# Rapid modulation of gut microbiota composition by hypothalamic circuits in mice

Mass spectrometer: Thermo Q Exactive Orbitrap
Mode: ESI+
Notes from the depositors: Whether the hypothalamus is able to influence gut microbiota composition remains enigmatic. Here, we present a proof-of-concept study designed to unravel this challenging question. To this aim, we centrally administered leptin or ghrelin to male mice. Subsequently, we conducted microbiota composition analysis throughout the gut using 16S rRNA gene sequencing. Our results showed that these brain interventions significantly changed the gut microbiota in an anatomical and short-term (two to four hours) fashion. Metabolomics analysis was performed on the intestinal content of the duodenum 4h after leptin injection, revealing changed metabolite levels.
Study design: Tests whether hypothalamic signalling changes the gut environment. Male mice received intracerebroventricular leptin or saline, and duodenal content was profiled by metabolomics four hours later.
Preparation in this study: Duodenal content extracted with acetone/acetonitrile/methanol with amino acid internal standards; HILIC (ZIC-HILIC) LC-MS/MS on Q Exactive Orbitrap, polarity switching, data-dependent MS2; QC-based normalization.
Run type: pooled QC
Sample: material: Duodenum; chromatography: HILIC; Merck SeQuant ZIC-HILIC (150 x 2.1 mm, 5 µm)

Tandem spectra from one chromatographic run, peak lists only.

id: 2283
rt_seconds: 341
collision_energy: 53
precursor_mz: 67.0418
mass_to_charge: [57.3369]
ab: [100]

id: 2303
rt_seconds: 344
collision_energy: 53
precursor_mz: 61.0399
mass_to_charge: [61.0400, 60.4218]
ab: [100, 6]

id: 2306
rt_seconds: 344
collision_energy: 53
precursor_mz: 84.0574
mass_to_charge: [56.0498, 54.0118]
ab: [100, 51]

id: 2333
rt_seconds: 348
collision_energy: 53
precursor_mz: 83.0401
mass_to_charge: [74.0965, 74.2642]
ab: [100, 32]

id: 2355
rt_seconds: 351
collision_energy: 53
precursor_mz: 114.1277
mass_to_charge: [114.1279, 72.0810]
ab: [100, 56]

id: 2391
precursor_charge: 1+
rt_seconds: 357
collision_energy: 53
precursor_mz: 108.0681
mass_to_charge: [92.0029, 95.3010, 57.6297, 78.1123]
ab: [100, 19, 18, 17]

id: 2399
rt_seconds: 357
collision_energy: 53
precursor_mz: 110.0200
mass_to_charge: [86.7720, 65.8460, 80.6955, 73.5006, 69.1623, 82.0123, 55.4618, 60.4583]
ab: [100, 79, 79, 78, 76, 76, 74, 66]

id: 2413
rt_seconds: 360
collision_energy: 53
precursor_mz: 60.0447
mass_to_charge: [60.0447, 50.2435, 54.2475, 51.1997, 53.3673, 54.1454, 50.7546]
ab: [100, 4, 4, 4, 4, 4, 3]

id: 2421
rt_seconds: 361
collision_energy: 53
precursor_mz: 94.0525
mass_to_charge: [52.0186, 75.0686, 94.0524, 64.6293, 59.7743]
ab: [100, 80, 79, 66, 65]

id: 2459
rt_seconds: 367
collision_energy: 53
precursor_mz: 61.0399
mass_to_charge: [61.0399]
ab: [100]

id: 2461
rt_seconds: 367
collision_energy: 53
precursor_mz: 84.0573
mass_to_charge: [56.0499]
ab: [100]

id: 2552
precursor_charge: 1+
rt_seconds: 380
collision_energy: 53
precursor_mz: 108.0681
mass_to_charge: [95.6071, 61.7127, 79.1417, 92.0011, 70.9775]
ab: [100, 94, 93, 85, 83]
